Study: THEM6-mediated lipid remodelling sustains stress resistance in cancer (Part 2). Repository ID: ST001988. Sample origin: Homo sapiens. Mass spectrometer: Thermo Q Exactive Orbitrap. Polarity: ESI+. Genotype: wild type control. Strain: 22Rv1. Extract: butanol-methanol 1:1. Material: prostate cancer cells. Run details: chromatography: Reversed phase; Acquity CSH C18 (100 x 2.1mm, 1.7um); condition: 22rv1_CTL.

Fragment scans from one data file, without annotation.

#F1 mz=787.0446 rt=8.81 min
(184.0735 10000)

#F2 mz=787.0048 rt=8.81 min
(184.0734 10000), (185.0769 478)

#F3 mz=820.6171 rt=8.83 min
(92.0877 337), (150.0071 339), (150.0550 381), (184.0734 10000), (185.9834 390), (413.1190 377), (759.4485 408)

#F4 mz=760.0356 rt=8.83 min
(184.0733 10000)

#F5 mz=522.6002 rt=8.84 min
(76.0238 134), (240.2787 128), (265.2729 308), (383.1112 149), (398.8235 133), (430.6696 156), (454.3063 146), (460.7422 153), (522.5976 10000)

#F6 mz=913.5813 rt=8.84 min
(169.8366 735), (174.1733 618), (252.9099 646), (283.0190 10000), (473.0003 798), (479.4349 875), (479.8939 850), (653.5528 961), (730.9015 807)

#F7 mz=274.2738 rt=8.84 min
(73.4971 113), (91.3741 468), (100.8266 101), (224.5641 116), (274.2740 10000)

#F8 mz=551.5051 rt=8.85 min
(57.0705 1486), (71.0855 1328), (81.0704 1287), (83.0857 1080), (168.0893 1166), (411.4352 1271), (551.5010 10000)

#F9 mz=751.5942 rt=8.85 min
(88.1122 6694), (89.1155 1053), (184.0734 10000), (185.0770 3806), (186.0779 2537), (364.2621 452), (365.2645 367), (387.2872 1388), (388.2935 2191), (751.5866 442)

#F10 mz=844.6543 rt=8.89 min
(184.0736 10000), (659.5890 495), (786.5979 1324)

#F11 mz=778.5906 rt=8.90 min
(116.1435 10000), (184.0736 828), (593.5536 1034)

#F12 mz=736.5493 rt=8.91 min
(74.0966 3442), (184.0735 10000), (185.0772 2783), (186.0776 1780)

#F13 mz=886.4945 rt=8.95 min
(63.0707 665), (95.8611 691), (117.9600 845), (147.0840 786), (302.8589 1028), (431.9437 969), (585.2359 962), (589.7344 825), (639.6454 818), (695.2708 803), (788.5192 10000), (815.7208 964)

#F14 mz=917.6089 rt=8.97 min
(81.0099 1018), (101.8960 867), (184.0740 4270), (280.9632 948), (657.5834 10000)

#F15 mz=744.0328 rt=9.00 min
(95.0856 398), (265.2527 792), (603.5353 10000)

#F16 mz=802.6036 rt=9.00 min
(59.0608 6685), (92.9559 425), (106.0227 435), (174.8686 406), (184.0736 1073), (192.2018 435), (249.9995 489), (603.5355 10000)

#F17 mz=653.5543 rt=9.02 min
(52.5384 7383), (61.2083 6675), (69.6471 7808), (87.5546 7515), (91.3748 10000), (111.3424 9473), (119.2995 8691), (138.9956 8105), (294.2031 7886), (294.2650 8999)

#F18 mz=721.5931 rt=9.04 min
(59.0608 7300), (86.0967 348), (184.0735 10000), (185.0768 2208), (186.0783 1015), (721.5909 382)

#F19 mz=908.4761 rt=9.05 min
(172.8406 476), (318.9535 569), (441.2387 619), (464.8916 514), (476.2338 548), (624.1338 546), (650.1165 516), (724.3281 598), (765.0518 486), (769.1080 499), (788.5181 10000)

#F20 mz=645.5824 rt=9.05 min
(51.9221 870), (78.0238 938), (83.0857 857), (89.0599 1189), (95.0858 1829), (97.1016 1050), (123.1171 1390), (133.0860 1736), (645.5764 10000)

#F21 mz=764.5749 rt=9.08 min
(102.1279 10000), (184.0738 327)

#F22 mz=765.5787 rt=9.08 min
(102.1278 10000), (103.1313 1247), (164.0083 858), (625.5123 630)

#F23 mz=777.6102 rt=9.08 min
(116.1435 1945), (184.0735 10000), (185.0768 3269), (186.0779 1992)

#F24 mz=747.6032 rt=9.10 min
(184.0734 10000), (185.0770 1616), (186.0776 848), (606.5466 711)

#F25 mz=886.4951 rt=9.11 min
(68.8915 358), (337.8737 580), (341.1282 529), (586.0860 494), (697.6243 645), (766.5702 575), (788.3972 618), (788.5189 10000), (798.0692 562), (814.0046 537)

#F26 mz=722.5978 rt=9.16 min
(59.0608 339), (184.0735 10000), (185.0770 2593), (186.0779 1032), (722.5973 406)

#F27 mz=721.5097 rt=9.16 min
(184.0735 10000), (185.0769 1214)

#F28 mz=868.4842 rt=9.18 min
(65.0742 648), (119.9969 719), (440.9789 870), (683.5911 1312), (749.3694 803), (763.0112 745), (770.5075 10000)

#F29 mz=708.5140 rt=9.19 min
(93.0530 924), (128.1023 891), (205.8237 833), (212.8020 984), (495.2650 3743), (551.3293 10000), (607.3928 9551), (663.4503 3887), (691.5761 1129)

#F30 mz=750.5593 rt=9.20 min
(88.1122 10000), (184.0735 1541), (185.0772 682), (186.0783 490)
